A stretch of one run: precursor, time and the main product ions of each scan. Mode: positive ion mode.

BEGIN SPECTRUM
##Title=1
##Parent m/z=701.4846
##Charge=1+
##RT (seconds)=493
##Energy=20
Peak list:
pk 55.053 2
pk 83.048 2
pk 140.171 4
pk 184.070 2
pk 194.097 3
pk 218.101 2
pk 236.088 2
pk 266.097 1
pk 271.073 1
pk 273.198 3
pk 278.216 3
pk 315.118 3
pk 347.121 2
pk 348.053 2
pk 355.165 4
pk 385.139 4
pk 416.176 2
pk 424.302 1
pk 481.300 2
pk 527.133 1
pk 573.222 2
pk 613.215 2
pk 631.385 1
pk 649.285 2
pk 683.712 3
pk 699.280 2
pk 699.509 1
pk 701.485 100
END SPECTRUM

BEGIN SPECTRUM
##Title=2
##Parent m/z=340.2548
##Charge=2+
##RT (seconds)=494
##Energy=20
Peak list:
pk 55.054 20
pk 83.085 11
pk 100.110 44
pk 111.042 9
pk 126.090 9
pk 128.069 10
pk 140.070 8
pk 163.642 32
pk 164.146 11
pk 182.151 82
pk 199.177 21
pk 200.184 8
pk 209.162 28
pk 210.146 87
pk 211.148 13
pk 213.174 38
pk 218.167 14
pk 226.188 13
pk 227.173 33
pk 228.177 9
pk 276.726 23
pk 277.226 11
pk 326.276 21
pk 343.302 100
pk 344.305 10
pk 435.328 9
pk 452.355 26
pk 453.357 13
END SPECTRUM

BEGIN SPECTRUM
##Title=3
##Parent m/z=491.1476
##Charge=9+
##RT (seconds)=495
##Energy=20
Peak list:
pk 44.048 6
pk 115.053 6
pk 121.062 9
pk 123.042 100
pk 124.045 7
pk 131.083 9
pk 137.059 6
pk 147.044 13
pk 147.077 9
pk 149.058 71
pk 155.014 6
pk 159.078 16
pk 161.056 7
pk 173.129 10
pk 187.073 19
pk 188.076 7
pk 205.161 7
pk 239.163 7
pk 245.076 8
pk 255.173 8
pk 269.111 6
pk 279.206 10
pk 297.108 96
pk 298.112 27
pk 314.138 10
pk 315.119 81
pk 315.161 6
pk 316.123 15
END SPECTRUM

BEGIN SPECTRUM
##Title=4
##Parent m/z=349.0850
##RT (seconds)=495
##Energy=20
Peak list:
pk 43.019 17
pk 46.065 21
pk 55.054 27
pk 61.039 100
pk 67.053 44
pk 94.072 17
pk 103.052 21
pk 110.104 22
pk 125.094 18
pk 131.047 57
pk 137.057 21
pk 145.048 16
pk 149.130 17
pk 163.099 15
pk 175.076 15
pk 199.018 26
pk 202.052 18
pk 203.139 17
pk 214.082 30
pk 217.288 26
pk 229.017 31
pk 233.079 17
pk 239.141 18
pk 259.129 19
pk 260.080 17
pk 269.111 20
pk 287.713 17
pk 331.187 20
END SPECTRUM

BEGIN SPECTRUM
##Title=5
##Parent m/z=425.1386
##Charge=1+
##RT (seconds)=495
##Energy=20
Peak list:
pk 41.039 82
pk 53.038 46
pk 55.053 69
pk 71.013 45
pk 107.048 36
pk 109.025 37
pk 111.044 52
pk 121.062 51
pk 133.064 38
pk 135.113 38
pk 137.058 42
pk 141.015 73
pk 149.130 82
pk 153.126 37
pk 159.114 38
pk 177.051 42
pk 178.140 39
pk 192.006 45
pk 213.085 55
pk 213.145 61
pk 221.114 38
pk 249.109 100
pk 251.126 62
pk 255.170 42
pk 283.153 37
pk 285.099 39
pk 303.165 48
pk 425.140 39
END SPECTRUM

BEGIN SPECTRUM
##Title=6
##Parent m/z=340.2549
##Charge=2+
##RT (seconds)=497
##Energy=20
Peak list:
pk 55.053 12
pk 98.095 7
pk 100.111 24
pk 110.058 12
pk 139.084 6
pk 141.113 22
pk 163.642 37
pk 182.152 100
pk 183.155 13
pk 199.178 17
pk 209.162 50
pk 210.146 84
pk 213.176 50
pk 213.676 10
pk 226.188 11
pk 227.173 70
pk 227.674 11
pk 276.723 23
pk 277.227 8
pk 325.288 6
pk 326.277 23
pk 327.280 7
pk 336.225 7
pk 343.302 95
pk 344.303 18
pk 452.353 29
pk 453.340 13
pk 454.342 7
END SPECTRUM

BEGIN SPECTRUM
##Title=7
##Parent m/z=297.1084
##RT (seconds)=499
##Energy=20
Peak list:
pk 43.017 11
pk 43.053 12
pk 51.939 9
pk 55.018 31
pk 55.061 14
pk 56.050 20
pk 67.053 12
pk 67.072 14
pk 68.996 10
pk 69.033 9
pk 69.070 10
pk 71.049 10
pk 93.070 11
pk 95.050 10
pk 103.054 10
pk 108.044 10
pk 123.043 100
pk 130.049 12
pk 132.008 17
pk 137.059 11
pk 144.055 12
pk 149.058 24
pk 153.068 15
pk 219.076 10
pk 241.148 12
pk 251.109 10
pk 251.175 11
pk 261.086 12
END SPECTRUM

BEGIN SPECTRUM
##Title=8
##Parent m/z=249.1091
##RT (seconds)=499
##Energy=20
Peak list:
pk 43.017 100
pk 43.027 32
pk 45.017 62
pk 51.022 26
pk 53.001 44
pk 53.038 39
pk 55.018 45
pk 55.054 29
pk 57.032 33
pk 57.934 28
pk 67.053 55
pk 68.056 38
pk 81.070 30
pk 84.080 55
pk 85.026 41
pk 91.054 30
pk 119.085 28
pk 128.044 31
pk 146.057 29
pk 146.073 30
pk 148.961 44
pk 151.109 32
pk 165.068 34
pk 177.088 25
pk 196.054 43
pk 203.153 26
pk 219.090 29
pk 235.072 33
END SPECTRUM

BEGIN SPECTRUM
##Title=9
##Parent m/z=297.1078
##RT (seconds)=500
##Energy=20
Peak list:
pk 42.034 15
pk 43.018 24
pk 43.054 14
pk 53.038 38
pk 55.017 50
pk 55.055 17
pk 67.053 23
pk 68.998 20
pk 79.054 24
pk 82.064 19
pk 83.085 28
pk 84.044 18
pk 85.027 19
pk 91.054 16
pk 121.064 21
pk 122.067 22
pk 123.045 72
pk 127.060 17
pk 143.085 15
pk 147.078 18
pk 149.058 100
pk 189.155 16
pk 195.087 16
pk 223.146 14
pk 233.111 22
pk 243.173 15
pk 251.176 17
pk 297.108 16
END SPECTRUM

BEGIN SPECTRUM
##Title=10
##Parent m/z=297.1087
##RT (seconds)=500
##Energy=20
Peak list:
pk 41.038 28
pk 43.036 23
pk 53.038 52
pk 55.018 25
pk 55.054 25
pk 56.049 37
pk 68.997 32
pk 84.089 24
pk 95.080 23
pk 95.087 35
pk 103.052 41
pk 119.085 58
pk 120.008 22
pk 121.026 25
pk 121.063 96
pk 123.042 100
pk 124.074 37
pk 144.053 26
pk 149.057 66
pk 155.083 43
pk 156.091 23
pk 159.114 24
pk 171.112 45
pk 176.986 29
pk 180.092 25
pk 188.050 27
pk 197.133 27
pk 239.124 23
END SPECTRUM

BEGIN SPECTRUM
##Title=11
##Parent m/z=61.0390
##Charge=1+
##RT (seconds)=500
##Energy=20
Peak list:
pk 40.040 100
pk 48.512 100
pk 53.534 100
END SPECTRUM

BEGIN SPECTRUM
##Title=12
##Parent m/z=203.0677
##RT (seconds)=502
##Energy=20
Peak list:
pk 46.995 39
pk 51.022 53
pk 55.053 20
pk 67.690 16
pk 103.053 27
pk 115.051 100
pk 116.058 10
pk 117.056 35
pk 130.061 20
pk 132.052 56
pk 143.072 37
pk 152.227 9
pk 153.408 15
pk 160.048 29
pk 161.130 26
pk 171.048 29
pk 203.065 79
END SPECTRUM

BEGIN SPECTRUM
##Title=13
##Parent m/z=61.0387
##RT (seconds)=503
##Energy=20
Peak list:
pk 41.785 23
pk 45.608 23
pk 49.006 100
END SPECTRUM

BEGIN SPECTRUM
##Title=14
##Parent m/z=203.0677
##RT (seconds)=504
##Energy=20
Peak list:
pk 42.587 17
pk 46.555 17
pk 47.580 17
pk 53.038 89
pk 57.034 87
pk 57.067 43
pk 71.544 17
pk 71.733 17
pk 81.300 17
pk 82.829 17
pk 104.062 17
pk 106.031 17
pk 117.068 100
pk 143.046 83
pk 148.162 17
pk 160.049 26
pk 161.080 75
pk 189.415 57
pk 203.069 70
END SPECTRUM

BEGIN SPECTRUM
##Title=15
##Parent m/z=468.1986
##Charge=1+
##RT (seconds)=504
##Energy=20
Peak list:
pk 43.055 23
pk 45.038 19
pk 61.039 23
pk 62.059 34
pk 73.029 18
pk 107.086 32
pk 116.060 20
pk 138.037 23
pk 145.064 19
pk 149.129 31
pk 165.088 37
pk 167.141 30
pk 195.113 18
pk 195.136 49
pk 197.079 18
pk 203.143 23
pk 213.147 26
pk 213.214 30
pk 231.159 18
pk 232.096 18
pk 273.180 19
pk 291.119 21
pk 293.167 21
pk 329.170 36
pk 332.161 20
pk 347.178 23
pk 450.192 24
pk 468.199 100
END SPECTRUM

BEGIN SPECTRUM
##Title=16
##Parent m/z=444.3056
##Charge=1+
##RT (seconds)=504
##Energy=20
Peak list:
pk 43.017 11
pk 61.010 6
pk 61.039 16
pk 72.080 6
pk 81.069 9
pk 109.103 8
pk 119.084 10
pk 126.126 7
pk 149.057 7
pk 151.076 9
pk 162.021 7
pk 162.112 6
pk 191.108 7
pk 205.117 6
pk 206.193 6
pk 214.948 6
pk 233.148 7
pk 240.122 6
pk 247.129 14
pk 250.111 7
pk 251.124 6
pk 268.122 9
pk 271.055 12
pk 271.158 7
pk 340.257 6
pk 370.270 11
pk 370.326 6
pk 444.306 100
END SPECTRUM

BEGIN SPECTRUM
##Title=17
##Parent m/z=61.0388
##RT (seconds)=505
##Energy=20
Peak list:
pk 47.208 100
pk 51.592 100
END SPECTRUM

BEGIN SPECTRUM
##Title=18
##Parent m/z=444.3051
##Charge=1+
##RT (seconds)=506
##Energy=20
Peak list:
pk 46.064 5
pk 56.050 5
pk 73.027 5
pk 74.030 5
pk 79.059 5
pk 86.096 6
pk 95.087 6
pk 112.112 5
pk 113.023 4
pk 125.060 6
pk 137.057 4
pk 142.075 5
pk 145.098 4
pk 150.135 3
pk 151.075 5
pk 152.075 5
pk 155.083 3
pk 156.073 4
pk 169.098 4
pk 190.031 4
pk 191.105 6
pk 193.049 3
pk 212.125 6
pk 215.070 4
pk 222.136 4
pk 269.072 4
pk 342.231 4
pk 444.306 100
END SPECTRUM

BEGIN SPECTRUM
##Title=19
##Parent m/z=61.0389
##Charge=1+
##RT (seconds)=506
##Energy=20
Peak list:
pk 50.534 100
pk 50.702 100
END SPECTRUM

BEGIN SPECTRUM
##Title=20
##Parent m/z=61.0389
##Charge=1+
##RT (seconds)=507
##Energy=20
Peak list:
pk 40.519 100
pk 40.673 100
pk 49.917 100
pk 51.375 100
pk 58.108 100
pk 58.321 100
END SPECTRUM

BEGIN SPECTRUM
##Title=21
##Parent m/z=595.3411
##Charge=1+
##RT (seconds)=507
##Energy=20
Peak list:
pk 55.054 8
pk 137.059 5
pk 144.081 3
pk 166.083 22
pk 166.097 4
pk 180.060 3
pk 181.106 4
pk 182.106 4
pk 202.962 4
pk 212.132 4
pk 214.142 4
pk 250.923 4
pk 271.131 4
pk 285.158 8
pk 286.159 5
pk 290.133 4
pk 300.123 3
pk 343.160 7
pk 343.183 4
pk 344.164 3
pk 345.177 73
pk 346.181 14
pk 347.183 3
pk 470.259 26
pk 537.144 6
pk 593.321 5
pk 595.341 100
END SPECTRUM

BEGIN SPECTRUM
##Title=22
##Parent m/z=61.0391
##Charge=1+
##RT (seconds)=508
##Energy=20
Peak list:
pk 53.628 100
pk 56.346 100
END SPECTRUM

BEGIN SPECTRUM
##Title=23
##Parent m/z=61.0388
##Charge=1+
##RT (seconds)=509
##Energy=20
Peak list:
pk 42.734 18
pk 53.996 100
pk 57.299 18
pk 57.467 18
END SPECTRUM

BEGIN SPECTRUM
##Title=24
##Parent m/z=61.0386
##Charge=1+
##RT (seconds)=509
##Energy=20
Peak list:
pk 46.418 100
pk 53.409 100
pk 54.250 100
END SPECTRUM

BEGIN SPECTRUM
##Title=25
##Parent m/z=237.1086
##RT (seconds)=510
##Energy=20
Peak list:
pk 42.397 7
pk 43.019 27
pk 45.032 25
pk 46.485 7
pk 50.487 7
pk 53.688 7
pk 55.053 64
pk 57.033 25
pk 58.993 7
pk 61.107 7
pk 61.522 7
pk 67.054 100
pk 72.507 7
pk 73.063 41
pk 90.946 29
pk 94.026 37
pk 109.062 36
pk 125.022 41
pk 141.090 30
pk 161.094 29
pk 169.029 24
pk 183.133 24
pk 193.130 10
pk 195.062 26
pk 212.923 7
END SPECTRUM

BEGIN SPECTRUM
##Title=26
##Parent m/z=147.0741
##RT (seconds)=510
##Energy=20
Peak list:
pk 53.001 72
pk 55.071 73
pk 56.048 57
pk 89.516 12
pk 90.141 12
pk 115.051 100
END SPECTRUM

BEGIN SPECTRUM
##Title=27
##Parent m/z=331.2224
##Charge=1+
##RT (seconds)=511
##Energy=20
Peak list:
pk 43.017 21
pk 43.053 17
pk 44.050 15
pk 55.053 30
pk 57.069 11
pk 58.065 17
pk 60.080 16
pk 67.053 28
pk 79.054 22
pk 85.028 29
pk 105.068 23
pk 107.047 11
pk 122.106 15
pk 128.062 15
pk 141.126 12
pk 155.085 20
pk 161.094 32
pk 164.800 11
pk 203.137 11
pk 211.146 14
pk 221.109 11
pk 235.130 11
pk 253.190 19
pk 271.202 25
pk 283.199 19
pk 295.199 16
pk 313.211 24
pk 331.224 100
END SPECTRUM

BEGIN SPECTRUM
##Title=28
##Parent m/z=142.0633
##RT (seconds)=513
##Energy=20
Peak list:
pk 40.025 16
pk 41.038 16
pk 50.015 31
pk 51.022 17
pk 55.015 11
pk 57.068 15
pk 61.005 12
pk 62.016 21
pk 63.022 67
pk 65.038 9
pk 89.039 19
pk 113.036 32
pk 115.053 100
pk 116.048 11
pk 120.021 15
pk 134.057 11
pk 140.050 12
pk 142.064 46
END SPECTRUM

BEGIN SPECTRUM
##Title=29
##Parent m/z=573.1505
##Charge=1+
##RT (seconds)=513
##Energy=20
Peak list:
pk 107.084 15
pk 113.021 17
pk 130.082 13
pk 175.109 15
pk 178.115 15
pk 180.098 11
pk 227.024 14
pk 247.206 17
pk 275.116 10
pk 279.176 13
pk 281.187 12
pk 299.198 17
pk 316.185 14
pk 336.219 11
pk 347.078 11
pk 366.104 13
pk 396.147 15
pk 397.120 100
pk 397.142 15
pk 398.085 12
pk 398.122 27
pk 399.196 11
pk 402.236 22
pk 492.816 11
pk 518.256 12
pk 571.305 16
pk 571.334 13
pk 573.154 34
END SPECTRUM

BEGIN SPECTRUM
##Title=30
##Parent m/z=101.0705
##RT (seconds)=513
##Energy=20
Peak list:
pk 50.014 46
pk 51.022 48
pk 53.038 100
pk 72.098 8
pk 77.093 8
pk 81.107 8
END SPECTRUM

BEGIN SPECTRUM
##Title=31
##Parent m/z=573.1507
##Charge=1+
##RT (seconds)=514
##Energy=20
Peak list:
pk 131.043 8
pk 137.092 9
pk 159.026 8
pk 167.142 7
pk 170.060 11
pk 181.047 10
pk 189.107 9
pk 190.117 9
pk 241.998 11
pk 248.112 8
pk 253.196 11
pk 270.105 12
pk 303.158 9
pk 311.197 8
pk 317.197 12
pk 321.055 8
pk 327.125 11
pk 332.222 8
pk 349.154 9
pk 367.263 8
pk 369.146 10
pk 396.267 9
pk 397.119 100
pk 398.129 8
pk 398.194 7
pk 398.249 12
pk 398.292 10
pk 573.148 50
END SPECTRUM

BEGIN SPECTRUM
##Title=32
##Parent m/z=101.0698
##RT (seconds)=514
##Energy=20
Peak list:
pk 44.044 7
pk 50.014 60
pk 51.021 27
pk 58.958 7
pk 69.931 7
pk 75.022 36
pk 76.028 35
pk 77.039 100
END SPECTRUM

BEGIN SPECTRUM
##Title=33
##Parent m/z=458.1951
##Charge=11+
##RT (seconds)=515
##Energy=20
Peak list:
pk 41.038 6
pk 69.070 6
pk 85.027 16
pk 113.022 11
pk 115.052 11
pk 123.078 6
pk 131.111 5
pk 141.016 8
pk 143.046 7
pk 149.130 5
pk 151.074 100
pk 152.078 12
pk 153.079 5
pk 159.028 5
pk 173.058 9
pk 180.099 11
pk 201.052 51
pk 202.056 12
pk 217.122 7
pk 229.119 11
pk 238.031 5
pk 247.128 46
pk 248.134 8
pk 265.138 20
pk 267.111 6
pk 335.124 6
pk 414.293 8
pk 460.212 13
END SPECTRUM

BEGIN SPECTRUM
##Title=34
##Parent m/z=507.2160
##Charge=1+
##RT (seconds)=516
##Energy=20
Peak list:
pk 43.017 20
pk 60.079 21
pk 67.053 20
pk 71.054 22
pk 105.069 43
pk 119.088 27
pk 123.043 25
pk 132.978 22
pk 145.099 39
pk 147.041 41
pk 148.045 42
pk 155.084 22
pk 159.114 22
pk 193.083 19
pk 199.014 24
pk 199.076 26
pk 233.942 19
pk 236.146 22
pk 239.102 21
pk 264.119 21
pk 267.156 23
pk 295.164 21
pk 302.216 20
pk 313.176 44
pk 314.174 19
pk 330.167 24
pk 331.185 49
pk 507.219 100
END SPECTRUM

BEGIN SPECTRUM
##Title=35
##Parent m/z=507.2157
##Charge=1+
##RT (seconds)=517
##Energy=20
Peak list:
pk 43.019 44
pk 43.051 41
pk 45.033 40
pk 101.021 40
pk 141.016 46
pk 141.067 38
pk 147.042 100
pk 148.045 54
pk 149.057 35
pk 149.093 40
pk 159.115 37
pk 161.132 44
pk 163.035 36
pk 185.058 84
pk 189.087 39
pk 202.080 42
pk 205.155 43
pk 221.074 40
pk 253.193 93
pk 271.203 42
pk 288.116 40
pk 313.179 100
pk 315.125 61
pk 330.190 35
pk 332.083 38
pk 337.138 44
pk 447.228 92
pk 507.215 62
END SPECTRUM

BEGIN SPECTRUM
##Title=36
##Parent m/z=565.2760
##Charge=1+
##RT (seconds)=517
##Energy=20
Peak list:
pk 72.044 4
pk 95.084 7
pk 108.079 5
pk 131.050 7
pk 137.057 6
pk 141.062 5
pk 144.076 5
pk 149.059 6
pk 151.072 4
pk 165.090 6
pk 167.104 5
pk 174.068 6
pk 180.102 4
pk 192.077 5
pk 227.035 4
pk 271.162 6
pk 293.145 6
pk 334.066 6
pk 361.080 4
pk 366.146 4
pk 385.455 5
pk 387.228 4
pk 389.246 100
pk 390.248 21
pk 473.098 5
pk 507.222 4
pk 509.963 8
pk 565.278 52
END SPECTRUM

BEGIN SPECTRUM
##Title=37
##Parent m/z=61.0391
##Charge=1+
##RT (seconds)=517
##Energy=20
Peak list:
pk 51.556 100
pk 56.591 100
pk 57.436 100
END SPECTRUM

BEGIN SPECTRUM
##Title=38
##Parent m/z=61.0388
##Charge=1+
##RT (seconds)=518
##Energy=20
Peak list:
pk 42.289 12
pk 43.850 12
pk 50.729 12
pk 53.001 100
pk 55.455 12
pk 55.539 12
END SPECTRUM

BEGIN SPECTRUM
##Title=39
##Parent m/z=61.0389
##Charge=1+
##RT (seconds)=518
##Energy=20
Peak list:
pk 43.261 100
pk 43.526 100
pk 53.969 100
pk 56.681 100
END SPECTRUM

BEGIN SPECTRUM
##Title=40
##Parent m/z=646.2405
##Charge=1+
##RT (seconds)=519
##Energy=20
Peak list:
pk 131.047 100
pk 132.050 16
pk 206.079 63
pk 207.082 9
pk 207.100 5
pk 247.128 6
END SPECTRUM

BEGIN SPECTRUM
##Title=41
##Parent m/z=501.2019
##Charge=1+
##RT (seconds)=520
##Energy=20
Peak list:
pk 61.039 40
pk 61.054 7
pk 97.063 7
pk 107.047 7
pk 151.073 100
pk 160.048 8
pk 175.996 7
pk 177.089 7
pk 199.147 7
pk 203.103 6
pk 205.083 6
pk 211.147 7
pk 216.077 6
pk 217.078 11
pk 244.083 8
pk 247.130 20
pk 265.139 19
pk 265.174 6
pk 266.144 21
pk 271.202 7
pk 317.098 6
pk 324.122 7
pk 325.193 16
pk 326.196 7
pk 327.111 6
pk 328.154 7
pk 339.193 7
pk 436.159 7
END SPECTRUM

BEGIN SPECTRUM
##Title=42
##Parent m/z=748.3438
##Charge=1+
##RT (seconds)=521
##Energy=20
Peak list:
pk 103.052 5
pk 131.047 100
pk 132.049 6
pk 206.078 75
pk 207.082 16
END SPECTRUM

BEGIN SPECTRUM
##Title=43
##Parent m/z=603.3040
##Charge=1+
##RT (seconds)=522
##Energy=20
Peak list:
pk 61.039 100
pk 133.100 12
pk 141.016 10
pk 142.020 10
pk 153.054 10
pk 157.099 16
pk 161.129 10
pk 165.125 8
pk 186.132 10
pk 195.825 9
pk 213.125 11
pk 225.159 8
pk 227.174 9
pk 229.158 9
pk 237.069 9
pk 253.191 16
pk 254.193 9
pk 281.221 9
pk 295.202 24
pk 296.203 9
pk 301.215 8
pk 313.212 29
pk 314.214 13
pk 325.107 7
pk 331.222 26
pk 332.225 28
pk 349.232 35
pk 368.245 8
END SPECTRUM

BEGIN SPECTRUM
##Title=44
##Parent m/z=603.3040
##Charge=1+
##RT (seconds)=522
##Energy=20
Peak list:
pk 60.043 16
pk 61.039 100
pk 105.070 13
pk 135.115 21
pk 141.019 13
pk 151.109 10
pk 159.112 11
pk 161.094 13
pk 199.149 10
pk 201.162 12
pk 213.125 23
pk 221.126 13
pk 225.160 11
pk 237.066 17
pk 253.157 13
pk 254.194 13
pk 255.208 14
pk 267.207 12
pk 277.145 10
pk 283.202 21
pk 295.201 28
pk 301.214 23
pk 313.212 64
pk 314.215 36
pk 331.223 34
pk 332.224 11
pk 349.233 36
pk 367.245 28
END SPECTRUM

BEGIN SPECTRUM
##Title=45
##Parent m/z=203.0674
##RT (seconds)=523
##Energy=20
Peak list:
pk 41.040 99
pk 43.017 63
pk 53.038 10
pk 55.065 57
pk 57.032 41
pk 57.068 61
pk 77.746 10
pk 105.069 94
pk 115.052 100
pk 116.059 28
pk 117.068 40
pk 127.054 30
pk 128.063 84
pk 129.071 39
pk 130.076 47
pk 131.084 52
pk 136.516 10
pk 142.064 53
pk 143.086 41
pk 145.101 32
pk 147.041 40
pk 147.116 78
pk 158.094 86
pk 159.115 54
pk 167.822 10
pk 176.733 10
pk 188.043 42
pk 203.067 26
END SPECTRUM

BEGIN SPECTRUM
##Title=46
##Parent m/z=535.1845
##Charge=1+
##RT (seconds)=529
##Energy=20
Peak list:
pk 61.039 15
pk 107.048 30
pk 133.063 48
pk 135.042 5
pk 145.063 13
pk 149.056 4
pk 235.109 7
pk 245.092 7
pk 263.103 18
pk 281.113 39
pk 299.124 100
pk 300.126 30
END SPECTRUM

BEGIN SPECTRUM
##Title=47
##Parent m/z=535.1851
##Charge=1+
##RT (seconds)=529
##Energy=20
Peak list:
pk 61.038 7
pk 107.047 24
pk 133.062 29
pk 145.063 4
pk 149.057 5
pk 159.078 7
pk 235.108 7
pk 263.102 12
pk 264.107 8
pk 281.115 23
pk 282.116 6
pk 299.123 100
pk 300.128 18
END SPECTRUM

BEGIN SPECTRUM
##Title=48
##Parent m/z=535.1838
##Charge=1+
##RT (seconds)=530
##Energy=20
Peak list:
pk 44.049 7
pk 61.038 5
pk 107.048 21
pk 133.063 39
pk 145.063 7
pk 245.092 4
pk 263.104 17
pk 281.112 26
pk 282.116 5
pk 299.124 100
pk 300.128 21
END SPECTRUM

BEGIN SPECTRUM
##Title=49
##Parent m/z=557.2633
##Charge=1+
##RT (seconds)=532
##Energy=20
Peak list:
pk 61.039 33
pk 97.063 7
pk 141.016 8
pk 143.084 6
pk 157.098 9
pk 159.117 7
pk 183.114 7
pk 199.146 12
pk 201.125 6
pk 209.131 7
pk 227.139 19
pk 229.155 7
pk 239.176 34
pk 240.179 6
pk 257.186 65
pk 258.193 10
pk 259.196 6
pk 285.182 32
pk 286.186 9
pk 303.191 100
pk 304.196 18
pk 321.202 61
pk 322.205 16
pk 329.206 8
pk 347.217 42
pk 348.220 7
pk 365.228 11
pk 497.232 6
END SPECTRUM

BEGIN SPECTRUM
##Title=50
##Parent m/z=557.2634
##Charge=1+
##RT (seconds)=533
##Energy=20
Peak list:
pk 44.012 11
pk 61.039 53
pk 107.090 8
pk 117.069 13
pk 141.016 10
pk 143.083 12
pk 149.132 9
pk 159.114 21
pk 185.131 9
pk 198.132 7
pk 209.126 14
pk 227.142 11
pk 239.177 38
pk 245.150 7
pk 257.186 37
pk 258.190 16
pk 285.182 37
pk 286.183 12
pk 303.193 100
pk 304.194 45
pk 311.197 9
pk 321.201 69
pk 322.205 18
pk 329.208 27
pk 335.253 8
pk 347.217 67
pk 348.220 12
pk 365.227 15
END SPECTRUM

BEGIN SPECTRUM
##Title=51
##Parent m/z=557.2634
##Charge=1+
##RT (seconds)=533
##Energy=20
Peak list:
pk 61.039 21
pk 117.069 6
pk 141.016 9
pk 141.068 8
pk 143.084 11
pk 147.114 8
pk 149.133 7
pk 159.114 17
pk 163.057 6
pk 177.087 6
pk 199.145 15
pk 227.140 13
pk 239.174 23
pk 245.150 10
pk 257.187 57
pk 258.192 6
pk 285.180 20
pk 286.185 6
pk 299.194 5
pk 303.191 100
pk 304.196 14
pk 321.203 46
pk 322.205 6
pk 329.209 13
pk 347.217 29
pk 365.227 9
pk 384.120 6
pk 497.234 9
END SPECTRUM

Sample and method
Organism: Homo sapiens
MS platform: Bruker TIMS tof MS
Preparation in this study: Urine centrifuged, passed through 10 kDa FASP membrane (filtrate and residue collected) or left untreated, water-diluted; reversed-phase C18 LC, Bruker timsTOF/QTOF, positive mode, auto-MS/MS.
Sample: material: urine; extract: FASP filtrate; sample source: Urine; chromatography: Reversed phase; Bruker Intensity Solo 1.8 C18-2 (2.1 × 100 mm 1.8 μm 90 Å); factor: Metabolite peak Area
Title: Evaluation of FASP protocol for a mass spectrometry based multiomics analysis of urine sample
